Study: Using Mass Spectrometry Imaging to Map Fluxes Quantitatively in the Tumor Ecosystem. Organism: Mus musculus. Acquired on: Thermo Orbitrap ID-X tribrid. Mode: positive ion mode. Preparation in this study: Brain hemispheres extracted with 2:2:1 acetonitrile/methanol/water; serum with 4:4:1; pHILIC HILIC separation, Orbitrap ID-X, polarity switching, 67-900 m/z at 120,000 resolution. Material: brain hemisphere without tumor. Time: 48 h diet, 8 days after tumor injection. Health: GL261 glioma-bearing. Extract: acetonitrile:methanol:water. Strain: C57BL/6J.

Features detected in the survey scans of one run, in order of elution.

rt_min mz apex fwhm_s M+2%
1.85 202.180 1.9e4 49 -
1.85 118.065 1.9e4 7 -
1.85 215.139 1.6e4 5 -
1.85 83.060 1.5e4 13 -
1.85 93.045 1.4e4 39 -
1.85 156.102 1.3e4 5 -
1.85 120.081 1.2e4 15 -
1.85 86.096 1.1e4 9 -
1.85 239.135 1.0e4 7 -
1.85 257.149 9.1e3 17 -
1.85 86.060 8.7e3 32 -
1.85 111.080 5.5e3 26 -
1.85 75.010 5.3e3 36 -
1.85 87.044 4.4e3 24 -
1.88 105.045 5.8e4 93 -
1.88 134.027 5.7e4 5 -
1.88 550.629 2.3e4 13 -
1.88 408.287 1.2e4 7 -
1.88 583.255 1.0e4 7 -
1.88 128.071 4.4e3 54 -
1.91 255.110 4.3e4 7 19
1.91 127.073 1.5e4 9 -
1.91 134.081 1.2e4 11 -
1.91 90.021 8.9e3 43 -
1.91 145.133 7.5e3 13 -
1.91 108.068 6.1e3 15 -
1.91 149.082 5.8e3 11 -
1.91 107.060 5.5e3 17 -
1.91 169.086 4.4e3 9 -
1.91 383.217 2.7e3 32 -
1.94 184.097 4.8e4 9 -
1.94 90.055 1.9e4 9 -
1.94 116.143 1.1e4 13 -
1.94 152.107 7.9e3 17 -
1.94 89.060 7.5e3 9 -
1.94 112.050 6.7e3 17 -
1.94 191.091 5.0e3 7 -
1.94 124.076 4.9e3 22 -
1.94 258.120 3.4e3 7 -
1.94 113.060 3.4e3 28 -
1.97 171.113 4.9e4 18 -
1.97 242.100 3.3e4 11 -
1.97 132.056 1.5e4 24 -
1.97 324.092 1.4e4 9 -
1.97 615.458 7.5e3 11 -
1.97 174.112 4.8e3 13 -
1.97 113.071 4.2e3 13 -
1.97 246.114 3.9e3 9 -
1.97 311.127 3.9e3 7 -
1.97 132.065 3.4e3 30 -
1.97 774.600 3.2e3 22 -
1.97 318.135 2.5e3 9 -
1.97 154.123 2.4e3 22 -
1.97 533.387 2.2e3 24 -
1.97 402.069 2.1e3 7 -
1.97 111.092 1.7e3 26 -
2.00 133.063 1.1e4 18 -
2.00 80.045 9.8e3 15 -
2.00 321.146 9.6e3 11 -
2.00 97.076 4.0e3 62 -
2.00 812.545 3.8e3 26 -
2.00 818.609 3.1e3 7 -
2.00 323.095 3.0e3 9 -
2.00 796.585 2.7e3 15 -
2.00 204.088 1.9e3 15 -
2.03 171.076 6.7e4 9 -
2.03 212.092 4.7e4 16 -
2.03 171.074 9.1e3 7 -
2.03 87.044 6.9e3 18 -
2.03 131.118 4.5e3 7 -
2.06 202.180 1.5e4 17 -
2.06 371.315 4.8e3 32 -
2.06 810.680 3.4e3 28 -
2.06 150.091 2.4e3 11 -
2.06 120.065 1.9e3 17 -
2.09 88.112 9.9e3 13 -
2.09 145.134 9.2e3 17 -
2.09 252.109 8.8e3 15 -
2.09 512.415 3.3e3 17 -
2.09 380.337 3.3e3 28 -
2.09 78.009 3.2e3 24 -
2.09 115.069 3.2e3 30 -
2.09 163.075 2.7e3 18 -
2.09 664.462 2.5e3 18 -
2.09 740.589 2.3e3 13 -
2.09 731.584 2.2e3 13 -
2.09 257.126 2.2e3 11 -
2.09 131.162 2.0e3 20 -
2.09 167.093 2.0e3 15 -
2.09 149.060 1.9e3 24 -
2.12 249.180 7.9e3 15 -
2.12 151.096 6.3e3 13 -
2.12 86.096 5.5e3 17 -
2.12 172.080 4.6e3 13 -
2.12 171.138 1.9e3 15 -
2.12 139.095 1.8e3 19 -
2.15 136.062 6.8e4 9 -
2.15 251.187 9.2e3 18 -
2.15 246.166 8.6e3 15 -
2.15 103.075 7.1e3 17 -
2.15 444.332 6.9e3 17 -
2.15 124.087 6.6e3 11 -
2.15 108.068 5.4e3 18 -
2.15 576.411 5.1e3 26 -
2.15 194.117 3.8e3 32 -
2.15 118.123 3.6e3 18 -
2.15 113.035 3.0e3 9 -
2.15 796.565 2.7e3 11 -
2.15 190.067 2.5e3 24 -
2.15 228.123 2.4e3 22 -
2.15 230.248 1.9e3 21 -
2.18 144.982 7.7e4 16 -
2.18 402.410 2.8e4 32 -
2.18 493.276 1.1e4 30 -
2.18 250.183 8.2e3 13 -
2.18 80.045 8.1e3 7 -
2.18 488.358 6.8e3 22 -
2.18 90.021 6.4e3 17 -
2.18 131.118 5.2e3 9 -
2.18 283.129 4.7e3 15 -
2.18 205.118 4.4e3 20 -
2.18 125.071 4.3e3 19 -
2.18 692.601 4.3e3 17 -
2.18 400.306 3.8e3 26 -
2.18 193.133 3.8e3 32 -
2.18 244.190 3.3e3 15 -
2.18 180.032 3.3e3 9 -
2.18 137.046 3.2e3 18 -
2.18 106.040 2.9e3 28 -
2.18 332.185 2.5e3 32 -
2.18 94.052 2.5e3 18 -
2.18 304.212 2.3e3 22 -
2.18 178.123 2.2e3 17 -
2.21 247.141 5.7e4 26 -
2.21 104.037 4.4e4 78 -
2.21 104.071 3.6e4 45 -
2.21 214.249 1.8e4 11 -
2.21 106.053 1.5e4 34 -
2.21 121.966 1.2e4 26 -
2.21 116.143 9.7e3 26 -
2.21 121.086 9.4e3 24 -
2.21 83.060 9.0e3 19 -
2.21 118.065 7.4e3 17 -
2.21 338.342 6.7e3 32 -
2.21 91.054 4.6e3 19 -
2.21 88.076 4.4e3 15 -
2.21 468.389 4.4e3 17 -
2.21 424.363 4.2e3 26 -
2.21 149.023 3.2e3 26 -
2.21 114.055 3.0e3 19 -
2.21 246.145 2.9e3 11 -
2.21 313.176 2.5e3 19 -
2.21 147.055 2.4e3 13 -
2.21 180.102 2.3e3 15 -
2.21 154.061 2.2e3 9 -
2.21 182.081 1.8e3 9 -
2.24 91.028 3.8e4 23 -
2.24 112.051 1.1e4 17 -
2.24 123.964 6.7e3 19 -
2.24 131.048 2.9e3 17 -
2.24 227.183 2.6e3 13 -
2.24 213.123 2.6e3 19 -
2.24 101.060 2.4e3 20 -
2.24 363.310 2.3e3 21 -
2.24 779.575 2.1e3 15 -
2.28 212.092 5.2e4 21 -
2.28 616.176 4.3e3 30 -
2.28 652.570 2.8e3 26 -
2.28 470.938 2.2e3 13 -
2.28 306.181 2.1e3 11 -
2.31 142.069 8.2e3 9 -
2.31 72.081 4.3e3 21 -
2.31 103.955 3.7e3 30 -
2.31 125.107 3.5e3 21 -
2.31 87.044 2.5e3 8 -
2.31 250.051 1.7e3 21 -
2.34 141.064 2.6e4 13 -
2.34 234.166 5.6e3 13 -
2.34 118.065 5.3e3 12 -
2.34 118.122 5.1e3 13 -
2.34 215.253 3.7e3 13 -
2.34 547.915 3.5e3 21 -
2.34 75.055 2.2e3 17 -
2.37 469.938 1.1e4 19 -
2.37 155.034 8.3e3 19 -
2.37 132.102 7.3e3 15 -
2.37 199.180 7.3e3 26 -
2.37 116.037 6.1e3 32 -
2.37 116.071 6.1e3 17 -
2.37 98.984 4.5e3 13 -
2.37 244.154 3.9e3 10 -
2.37 255.145 3.7e3 17 -
2.37 204.088 3.0e3 13 -
2.37 126.066 2.9e3 26 -
2.37 124.087 2.9e3 10 -
2.37 192.138 2.6e3 19 -
2.41 137.065 4.1e4 11 -
2.41 95.060 3.2e4 19 -
2.41 88.112 1.2e4 31 -
2.41 139.072 9.1e3 8 -
